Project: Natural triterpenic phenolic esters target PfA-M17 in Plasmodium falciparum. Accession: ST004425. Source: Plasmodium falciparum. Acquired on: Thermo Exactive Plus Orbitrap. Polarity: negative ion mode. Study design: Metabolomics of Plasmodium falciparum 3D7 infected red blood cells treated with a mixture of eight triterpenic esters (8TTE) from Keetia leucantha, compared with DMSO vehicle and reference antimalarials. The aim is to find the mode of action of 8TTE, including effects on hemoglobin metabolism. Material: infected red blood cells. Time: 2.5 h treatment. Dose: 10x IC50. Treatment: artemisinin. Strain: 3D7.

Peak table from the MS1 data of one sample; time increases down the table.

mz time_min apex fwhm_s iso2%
410.253 19.58 1.3e6 7 -
400.232 19.58 1.1e6 9 -
357.227 19.58 1.0e6 11 -
580.431 19.58 1.0e6 10 -
316.248 19.58 9.7e5 4 -
386.209 19.58 7.9e5 4 -
497.358 19.58 7.9e5 8 -
298.237 19.58 6.4e5 19 -
427.352 19.58 6.3e5 8 -
285.125 19.58 6.2e5 4 -
653.618 19.58 4.4e5 3 -
346.222 19.59 3.1e6 4 -
293.186 19.59 2.0e6 4 -
549.389 19.59 1.6e6 6 -
322.238 19.59 1.0e6 6 -
413.264 19.59 1.0e6 17 -
331.231 19.59 9.9e5 17 -
274.201 19.59 7.5e5 5 -
343.223 19.59 7.5e5 6 -
364.212 19.59 5.9e5 9 -
417.332 19.59 5.4e5 4 -
305.207 19.59 5.3e5 4 -
275.128 19.59 4.9e5 3 -
683.567 19.59 4.8e5 3 -
281.186 19.59 4.2e5 7 -
325.249 19.60 1.7e6 7 -
335.210 19.60 1.6e6 16 -
334.178 19.60 7.8e5 7 -
361.225 19.60 7.1e5 4 -
337.207 19.60 5.4e5 12 -
329.243 19.61 4.4e6 6 -
278.175 19.61 3.8e6 5 -
358.258 19.61 3.4e6 9 -
326.197 19.61 2.7e6 10 -
579.400 19.61 1.2e6 10 -
306.183 19.61 1.0e6 5 -
392.243 19.61 1.0e6 8 -
450.345 19.61 8.4e5 4 -
354.245 19.61 4.0e5 6 -
293.223 19.61 4.0e5 15 -
563.405 19.62 3.6e6 6 -
316.167 19.62 1.9e6 5 33
474.390 19.62 1.3e6 6 -
341.196 19.62 8.6e5 7 -
507.342 19.62 8.0e5 5 -
464.300 19.62 6.5e5 4 -
593.415 19.63 2.4e6 4 -
384.238 19.63 1.5e6 15 -
292.191 19.63 1.4e6 7 -
389.243 19.63 1.4e6 6 -
594.447 19.63 1.2e6 8 -
436.305 19.63 6.2e5 3 -
573.389 19.63 6.1e5 4 -
387.249 19.63 5.5e5 13 -
662.473 19.63 5.1e5 19 -
591.400 19.63 4.3e5 6 -
382.259 19.63 4.4e6 8 -
581.415 19.63 1.9e6 12 -
521.358 19.63 1.8e6 6 -
577.420 19.63 1.4e6 4 -
386.253 19.63 1.4e6 21 -
403.259 19.63 1.4e6 7 -
347.233 19.63 1.2e6 13 -
561.389 19.63 1.1e6 9 -
565.420 19.63 1.0e6 6 -
355.225 19.63 7.4e5 4 -
430.299 19.63 7.3e5 7 -
357.190 19.63 6.6e5 5 -
579.472 19.63 6.1e5 7 -
489.332 19.63 6.1e5 3 -
331.223 19.63 5.3e5 6 -
523.373 19.63 4.9e5 12 -
580.404 19.63 4.3e5 8 -
575.405 19.64 1.8e6 4 -
509.358 19.64 1.5e6 7 -
424.305 19.64 1.3e6 4 -
564.408 19.64 1.2e6 6 -
306.206 19.64 1.1e6 12 -
343.226 19.64 1.0e6 4 -
336.253 19.64 1.0e6 6 -
477.332 19.64 8.6e5 4 -
589.420 19.64 8.2e5 4 -
276.196 19.64 5.5e5 4 -
567.472 19.64 5.5e5 6 -
542.477 19.64 5.1e5 5 -
338.233 19.65 1.7e6 38 -
704.556 19.65 1.2e6 4 -
334.201 19.65 6.5e5 12 -
283.203 19.65 5.3e5 7 -
377.243 19.65 4.9e5 46 -
667.488 19.65 4.7e5 3 -
424.353 19.65 4.6e5 6 -
497.394 19.65 3.9e5 4 -
290.175 19.66 1.1e6 6 -
692.556 19.66 1.1e6 5 -
373.225 19.66 7.9e5 5 -
350.280 19.66 7.3e5 5 -
438.284 19.66 6.7e5 8 -
637.533 19.66 5.3e5 4 -
595.504 19.67 4.1e6 5 -
